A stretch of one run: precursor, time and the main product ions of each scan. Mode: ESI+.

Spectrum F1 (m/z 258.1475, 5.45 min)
strong (>30%): 169.085 185.081 197.118 207.060 212.142 223.040 236.894 241.167
medium (5-30%): 198.135 241.194

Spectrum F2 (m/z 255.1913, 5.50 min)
strong (>30%): 255.194
medium (5-30%): 214.034 230.067
weak (<5%): 99.118 247.984

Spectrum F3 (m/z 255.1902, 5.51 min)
strong (>30%): 255.190
medium (5-30%): 95.065 163.046 179.105 197.110 197.131 232.985 233.106
weak (<5%): 104.938 241.101

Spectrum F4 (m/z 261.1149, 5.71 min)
strong (>30%): 179.127 192.133 219.100 238.982 245.114

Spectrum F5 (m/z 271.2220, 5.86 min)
strong (>30%): 97.100 123.116 151.147 195.935 211.137 212.952 235.206 253.179 253.216

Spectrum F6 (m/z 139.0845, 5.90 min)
strong (>30%): 139.084
medium (5-30%): 121.039 121.074

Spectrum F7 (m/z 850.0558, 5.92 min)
strong (>30%): 808.005 850.056
medium (5-30%): 258.974 292.806 317.939 319.944 507.041 675.994 807.831 809.019

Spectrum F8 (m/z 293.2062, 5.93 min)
strong (>30%): 293.203
medium (5-30%): 235.128 277.206

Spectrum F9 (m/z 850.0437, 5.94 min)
strong (>30%): 808.004 850.054
medium (5-30%): 194.860 221.954 416.940 451.948 520.236 656.015 675.990 808.977

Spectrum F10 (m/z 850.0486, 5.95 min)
strong (>30%): 807.998 850.047
medium (5-30%): 211.144 244.120 245.937 277.148 348.967 350.977 563.969 675.978

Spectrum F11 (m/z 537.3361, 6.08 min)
strong (>30%): 537.334
medium (5-30%): 169.078 172.067 207.061 213.102 323.098 361.224 451.274 457.218 476.006

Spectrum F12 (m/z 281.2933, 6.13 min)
strong (>30%): 281.294
medium (5-30%): 109.096 164.025 263.190
weak (<5%): 84.973

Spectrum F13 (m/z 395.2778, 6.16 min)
strong (>30%): 95.049 101.949 163.149 201.112 201.156 282.278 333.121 343.064 359.219 372.200

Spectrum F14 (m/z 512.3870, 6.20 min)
strong (>30%): 255.224 312.281
medium (5-30%): 123.114 181.155 245.117 271.774 313.278 322.040 455.056 456.259

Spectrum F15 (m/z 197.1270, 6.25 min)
strong (>30%): 197.125
medium (5-30%): 110.070 141.135 168.083 169.119
weak (<5%): 124.109 133.969

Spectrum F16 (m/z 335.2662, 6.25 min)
strong (>30%): 205.035 214.007 289.256 290.172 317.057 317.273 318.265 333.238
medium (5-30%): 320.205

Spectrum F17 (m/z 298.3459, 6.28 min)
strong (>30%): 136.118 182.142 243.212 257.250 258.245 268.952 279.205 279.228
medium (5-30%): 280.221 280.258

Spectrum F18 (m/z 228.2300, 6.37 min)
strong (>30%): 228.229
medium (5-30%): 175.142 181.098 209.116 211.106

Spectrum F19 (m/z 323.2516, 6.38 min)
strong (>30%): 323.250
medium (5-30%): 186.063 283.248 299.098 304.110
weak (<5%): 321.218

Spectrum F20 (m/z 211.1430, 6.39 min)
strong (>30%): 211.141
medium (5-30%): 167.141 183.150
weak (<5%): 100.864 185.016

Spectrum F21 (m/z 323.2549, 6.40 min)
strong (>30%): 323.251
medium (5-30%): 207.022 278.063 321.199

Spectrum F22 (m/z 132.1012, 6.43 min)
strong (>30%): 86.098 132.103

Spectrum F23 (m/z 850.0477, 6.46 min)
strong (>30%): 808.003 850.041
medium (5-30%): 166.931 245.001 245.932 287.995 307.965 453.962 563.955 810.011

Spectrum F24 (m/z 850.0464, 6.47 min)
strong (>30%): 807.994 850.049
medium (5-30%): 212.099 236.108 256.975 299.928 325.236 341.912 675.982 809.002

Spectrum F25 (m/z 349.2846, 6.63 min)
strong (>30%): 215.021 233.110 303.294 313.071 331.259 332.143 332.270
medium (5-30%): 347.041

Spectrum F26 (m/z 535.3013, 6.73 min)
strong (>30%): 535.299
medium (5-30%): 84.081 176.988 195.001 284.995 341.303 342.315 443.210 443.285 517.277

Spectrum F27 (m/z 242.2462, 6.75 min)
strong (>30%): 242.246
medium (5-30%): 205.188

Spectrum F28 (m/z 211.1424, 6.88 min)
strong (>30%): 211.141
medium (5-30%): 98.038 138.122 170.953 183.143
weak (<5%): 190.903

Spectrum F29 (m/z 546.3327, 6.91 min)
strong (>30%): 263.045 319.104 375.173 487.295 488.299
medium (5-30%): 376.152 431.231 432.243
weak (<5%): 394.169 487.209

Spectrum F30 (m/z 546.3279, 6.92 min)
strong (>30%): 263.047 375.167 487.300
medium (5-30%): 319.109 375.138 376.138 376.175 431.228 487.209 489.306

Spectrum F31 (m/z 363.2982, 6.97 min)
strong (>30%): 363.302
medium (5-30%): 113.110 197.135 305.212 317.291 326.927 345.285 346.280 346.298 361.188

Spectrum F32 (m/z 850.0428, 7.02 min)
strong (>30%): 808.001 850.043
medium (5-30%): 203.132 233.129 291.953 317.938 361.877 675.982 807.941 808.996

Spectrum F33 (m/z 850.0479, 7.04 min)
strong (>30%): 808.001 850.051
medium (5-30%): 212.882 299.935 317.933 324.998 387.066 675.933 676.001 808.995

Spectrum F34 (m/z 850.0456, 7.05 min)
strong (>30%): 807.998
medium (5-30%): 218.901 267.989 359.935 359.967 432.932 535.007 563.940 676.000 809.007

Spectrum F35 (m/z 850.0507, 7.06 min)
strong (>30%): 808.006 850.048
medium (5-30%): 228.925 309.971 352.098 360.010 397.072 583.966 676.005 808.992

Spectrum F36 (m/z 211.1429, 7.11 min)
strong (>30%): 211.140
medium (5-30%): 91.056 137.023 155.107 183.140

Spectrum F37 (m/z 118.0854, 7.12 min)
strong (>30%): 118.087
medium (5-30%): 117.963
weak (<5%): 118.372

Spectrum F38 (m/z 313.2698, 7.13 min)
strong (>30%): 313.267
medium (5-30%): 202.109 205.015 256.256 273.183

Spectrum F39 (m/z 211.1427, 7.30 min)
strong (>30%): 211.141
medium (5-30%): 98.044 105.033 138.127 149.063 153.064 169.103 183.140 193.163

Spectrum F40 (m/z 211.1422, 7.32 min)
strong (>30%): 211.140
medium (5-30%): 151.142 179.085 183.152

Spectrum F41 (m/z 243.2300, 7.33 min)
strong (>30%): 243.228
medium (5-30%): 95.083 103.073 129.097 167.145 173.141 177.161 181.098 225.221
weak (<5%): 120.056

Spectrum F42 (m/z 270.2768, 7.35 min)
strong (>30%): 270.274
medium (5-30%): 190.908 193.149 254.251

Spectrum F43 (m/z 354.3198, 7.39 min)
strong (>30%): 331.299 354.320
medium (5-30%): 95.090 109.099 139.094 139.147 225.069 319.300 331.244 332.305

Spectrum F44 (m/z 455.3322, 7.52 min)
strong (>30%): 455.326
medium (5-30%): 222.852 246.070 254.784 293.086 381.313 413.287 434.283 453.323

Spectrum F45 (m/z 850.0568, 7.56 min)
strong (>30%): 807.999
medium (5-30%): 175.987 228.905 340.916 418.711 521.964 675.965 676.016 807.902 808.965

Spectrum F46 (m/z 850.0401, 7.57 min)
strong (>30%): 808.001 808.999
medium (5-30%): 164.919 260.981 269.925 655.974 675.968 807.913 809.997 847.974

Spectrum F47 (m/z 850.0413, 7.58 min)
strong (>30%): 807.998 809.015 850.047
medium (5-30%): 167.941 238.128 242.850 247.018 340.877 583.924 675.989

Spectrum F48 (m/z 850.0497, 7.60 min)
strong (>30%): 808.001 850.056
medium (5-30%): 228.912 247.994 263.171 299.930 391.426 527.238 563.966 809.980

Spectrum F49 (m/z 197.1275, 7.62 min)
strong (>30%): 197.125
medium (5-30%): 80.950 91.058 98.061 113.073 169.130

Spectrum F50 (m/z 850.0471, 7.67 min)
strong (>30%): 808.001 850.051
medium (5-30%): 245.934 299.931 359.959 543.969 661.114 675.989 684.838 807.907

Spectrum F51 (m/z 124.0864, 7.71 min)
strong (>30%): 124.087
medium (5-30%): 116.970

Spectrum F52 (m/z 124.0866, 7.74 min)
strong (>30%): 124.085
medium (5-30%): 124.036

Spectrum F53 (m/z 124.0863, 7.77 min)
strong (>30%): 124.089
weak (<5%): 123.089

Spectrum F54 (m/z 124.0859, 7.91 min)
strong (>30%): 124.085
medium (5-30%): 113.811

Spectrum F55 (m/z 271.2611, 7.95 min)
strong (>30%): 271.259
medium (5-30%): 107.081
weak (<5%): 85.095 89.056 95.083 113.090 115.074 205.186 230.139 253.244

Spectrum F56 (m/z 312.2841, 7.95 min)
strong (>30%): 271.259
medium (5-30%): 89.056 137.135 253.240 254.260 270.244 270.283 271.211 272.272 290.285

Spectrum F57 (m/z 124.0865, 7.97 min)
strong (>30%): 124.086

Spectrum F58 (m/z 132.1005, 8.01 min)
strong (>30%): 132.101
medium (5-30%): 86.094

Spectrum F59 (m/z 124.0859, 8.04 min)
strong (>30%): 124.086
weak (<5%): 107.432

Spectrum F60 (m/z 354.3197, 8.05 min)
strong (>30%): 331.279 331.308 354.321
medium (5-30%): 101.041 135.084 146.869 222.059 277.770 314.289 336.320

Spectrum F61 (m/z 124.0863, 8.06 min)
strong (>30%): 124.087
medium (5-30%): 123.070 123.089

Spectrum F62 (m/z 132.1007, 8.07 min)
strong (>30%): 86.098 132.099
medium (5-30%): 121.968

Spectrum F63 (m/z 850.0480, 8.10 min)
strong (>30%): 808.000 850.047
medium (5-30%): 286.050 299.924 449.907 519.325 610.437 675.974 807.918 809.015

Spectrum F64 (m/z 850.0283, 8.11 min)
strong (>30%): 807.995
medium (5-30%): 257.938 278.907 283.919 411.943 451.925 563.974 675.992 676.982 808.998

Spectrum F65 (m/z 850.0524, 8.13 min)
strong (>30%): 808.008
medium (5-30%): 227.909 259.118 337.943 411.924 437.917 543.948 695.986 807.567 850.064

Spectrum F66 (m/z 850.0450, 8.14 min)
strong (>30%): 807.997
medium (5-30%): 238.900 337.940 359.022 369.142 408.990 675.980 808.991 809.040 850.056

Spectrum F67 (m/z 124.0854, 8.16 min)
strong (>30%): 124.086
medium (5-30%): 123.078 124.033 124.212
weak (<5%): 124.366

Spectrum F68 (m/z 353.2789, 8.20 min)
strong (>30%): 353.275
medium (5-30%): 151.076 191.130 195.097 331.302 351.134 351.172 351.242

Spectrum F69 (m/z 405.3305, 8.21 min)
strong (>30%): 405.335
medium (5-30%): 185.052 242.220 318.200 347.184 361.164 388.242 390.184

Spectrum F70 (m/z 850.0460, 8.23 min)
strong (>30%): 808.003
medium (5-30%): 431.953 675.990 809.002 850.041
weak (<5%): 319.935 339.951 543.953 655.965 808.934

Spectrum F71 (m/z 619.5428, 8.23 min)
strong (>30%): 194.994 227.938 229.930 269.910 288.934 298.024 329.950 331.961 343.223 619.541

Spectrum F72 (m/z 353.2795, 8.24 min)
strong (>30%): 353.277
medium (5-30%): 135.081 222.052 242.045 265.224 279.117 291.161 313.288 336.145 351.094

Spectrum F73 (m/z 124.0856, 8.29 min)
strong (>30%): 124.086
medium (5-30%): 123.038 123.083 123.110 123.957 124.038
weak (<5%): 124.143

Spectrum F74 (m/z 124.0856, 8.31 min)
strong (>30%): 124.088
medium (5-30%): 123.089 124.041 124.335

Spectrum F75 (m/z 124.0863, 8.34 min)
strong (>30%): 124.086
medium (5-30%): 123.087 124.037 124.050

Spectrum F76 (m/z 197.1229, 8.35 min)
strong (>30%): 80.944 86.060 154.973

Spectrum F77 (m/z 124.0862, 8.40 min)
strong (>30%): 124.087
medium (5-30%): 83.064

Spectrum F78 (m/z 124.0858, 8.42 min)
strong (>30%): 124.086
weak (<5%): 123.088 124.172

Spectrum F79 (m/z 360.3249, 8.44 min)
strong (>30%): 360.328
medium (5-30%): 85.099 162.906 267.266
weak (<5%): 208.917 214.984 268.243 277.853

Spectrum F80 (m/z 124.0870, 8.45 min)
strong (>30%): 124.087
medium (5-30%): 124.063
weak (<5%): 124.535

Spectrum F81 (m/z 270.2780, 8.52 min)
strong (>30%): 209.077 211.149 251.221

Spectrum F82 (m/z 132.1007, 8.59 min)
strong (>30%): 86.096 132.099
medium (5-30%): 121.973

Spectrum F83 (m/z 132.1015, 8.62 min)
strong (>30%): 86.097 132.102

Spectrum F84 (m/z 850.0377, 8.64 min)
strong (>30%): 808.005
medium (5-30%): 161.036 217.081 236.952 302.784 436.933 468.672 543.966 808.960 808.996

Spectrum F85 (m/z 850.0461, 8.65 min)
strong (>30%): 807.998 809.008 850.056
medium (5-30%): 252.085 299.922 436.929 439.267 655.986 675.977 807.860

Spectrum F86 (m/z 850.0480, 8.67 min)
strong (>30%): 808.004 850.053
medium (5-30%): 115.075 242.160 258.014 299.921 391.916 543.976 807.818 808.982

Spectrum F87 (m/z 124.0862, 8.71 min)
strong (>30%): 123.089 124.085
medium (5-30%): 123.966 124.047

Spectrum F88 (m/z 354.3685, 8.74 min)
strong (>30%): 284.296 313.315
medium (5-30%): 95.090 193.089 223.090 284.815 293.157 295.133 313.283 322.995

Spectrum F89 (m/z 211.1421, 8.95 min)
strong (>30%): 211.141
medium (5-30%): 183.146 187.982

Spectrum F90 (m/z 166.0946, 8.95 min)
strong (>30%): 166.091
medium (5-30%): 125.070

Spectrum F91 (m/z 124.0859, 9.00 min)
strong (>30%): 124.089
medium (5-30%): 124.061
weak (<5%): 123.088

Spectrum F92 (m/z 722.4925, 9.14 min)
strong (>30%): 439.203 495.269 607.395 663.455 664.459
medium (5-30%): 383.141 496.273 551.316 552.312 685.438

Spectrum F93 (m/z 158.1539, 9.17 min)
strong (>30%): 158.156
medium (5-30%): 102.091
weak (<5%): 102.251

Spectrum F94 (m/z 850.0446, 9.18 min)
strong (>30%): 807.997 850.052
medium (5-30%): 132.105 175.982 248.911 254.967 340.948 543.971 675.977 809.006

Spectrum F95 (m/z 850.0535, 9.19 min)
strong (>30%): 808.002 850.050
medium (5-30%): 224.066 227.927 263.913 563.965 675.974 696.981 807.912 808.991

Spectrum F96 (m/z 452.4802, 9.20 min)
strong (>30%): 452.476
medium (5-30%): 191.185 228.223 346.845 419.414 450.346

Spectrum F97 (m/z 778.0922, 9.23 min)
strong (>30%): 693.999 694.991
medium (5-30%): 176.891 180.143 197.133 233.187 253.991 281.032 736.032 737.032

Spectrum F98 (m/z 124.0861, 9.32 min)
strong (>30%): 124.086
medium (5-30%): 123.060 123.091

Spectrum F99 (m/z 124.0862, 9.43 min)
strong (>30%): 124.086
weak (<5%): 106.062

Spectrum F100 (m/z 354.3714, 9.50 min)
strong (>30%): 109.065 109.095 193.158 197.102 278.010 331.063 338.334
medium (5-30%): 283.049 352.332

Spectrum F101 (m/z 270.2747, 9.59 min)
strong (>30%): 97.066 125.125 199.153 242.019

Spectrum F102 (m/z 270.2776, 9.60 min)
strong (>30%): 151.107 157.086 170.052 191.101 211.141 215.216 227.145

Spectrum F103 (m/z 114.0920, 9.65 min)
strong (>30%): 114.091
medium (5-30%): 114.070
weak (<5%): 114.131

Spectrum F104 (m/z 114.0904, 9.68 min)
strong (>30%): 114.091
medium (5-30%): 84.047

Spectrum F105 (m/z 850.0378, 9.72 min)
strong (>30%): 808.007 850.050
medium (5-30%): 245.941 248.918 297.917 471.954 563.973 566.955 807.878 809.020

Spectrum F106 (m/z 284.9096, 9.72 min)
strong (>30%): 199.881 202.869 243.877 261.899 262.897 263.881 279.901
medium (5-30%): 118.081 132.102 233.895

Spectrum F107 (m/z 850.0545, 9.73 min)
strong (>30%): 807.996 850.047
medium (5-30%): 145.080 210.135 246.927 299.924 675.954 675.988 808.995 848.045

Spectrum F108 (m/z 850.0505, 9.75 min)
strong (>30%): 807.998 850.055
medium (5-30%): 171.988 431.933 675.956 676.991 808.934 809.005 810.009 846.540

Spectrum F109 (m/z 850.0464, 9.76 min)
strong (>30%): 808.003
medium (5-30%): 212.915 229.939 288.010 291.180 429.863 441.977 655.926 809.020 850.057

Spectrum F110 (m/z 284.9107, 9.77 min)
strong (>30%): 233.898 256.889 261.892 279.906
medium (5-30%): 126.966 131.071 159.055 263.893 268.080 280.906

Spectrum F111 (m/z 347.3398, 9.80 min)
strong (>30%): 347.337
medium (5-30%): 123.094 147.065 163.941 192.869 229.114 304.068 330.943 331.242

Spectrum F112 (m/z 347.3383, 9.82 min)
strong (>30%): 347.340
medium (5-30%): 161.026 177.993 179.140 186.127 245.010 269.031 330.911 331.317

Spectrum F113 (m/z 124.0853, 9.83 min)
strong (>30%): 124.086
medium (5-30%): 124.056
weak (<5%): 123.077 123.101

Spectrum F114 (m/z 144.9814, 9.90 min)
strong (>30%): 121.965 144.980
medium (5-30%): 103.954
weak (<5%): 124.744

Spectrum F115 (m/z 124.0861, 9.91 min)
strong (>30%): 124.086
medium (5-30%): 123.092 124.058
weak (<5%): 123.072

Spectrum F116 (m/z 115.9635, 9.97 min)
strong (>30%): 115.964
medium (5-30%): 77.931

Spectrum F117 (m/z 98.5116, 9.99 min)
strong (>30%): 90.947 98.512

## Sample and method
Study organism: Staphylococcus
MS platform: maXis
Study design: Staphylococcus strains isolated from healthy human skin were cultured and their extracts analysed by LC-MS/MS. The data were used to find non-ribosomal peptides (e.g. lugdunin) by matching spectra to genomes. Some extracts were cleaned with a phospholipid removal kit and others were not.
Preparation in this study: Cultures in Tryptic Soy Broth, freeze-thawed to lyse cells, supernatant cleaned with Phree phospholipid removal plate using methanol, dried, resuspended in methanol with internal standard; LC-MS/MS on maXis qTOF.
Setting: healthy human skin isolate
Extract: methanol
Material: bacterial culture supernatant extract
Medium: Tryptic Soy Broth
Title: Staphylococcus healthy skin isolates
Repository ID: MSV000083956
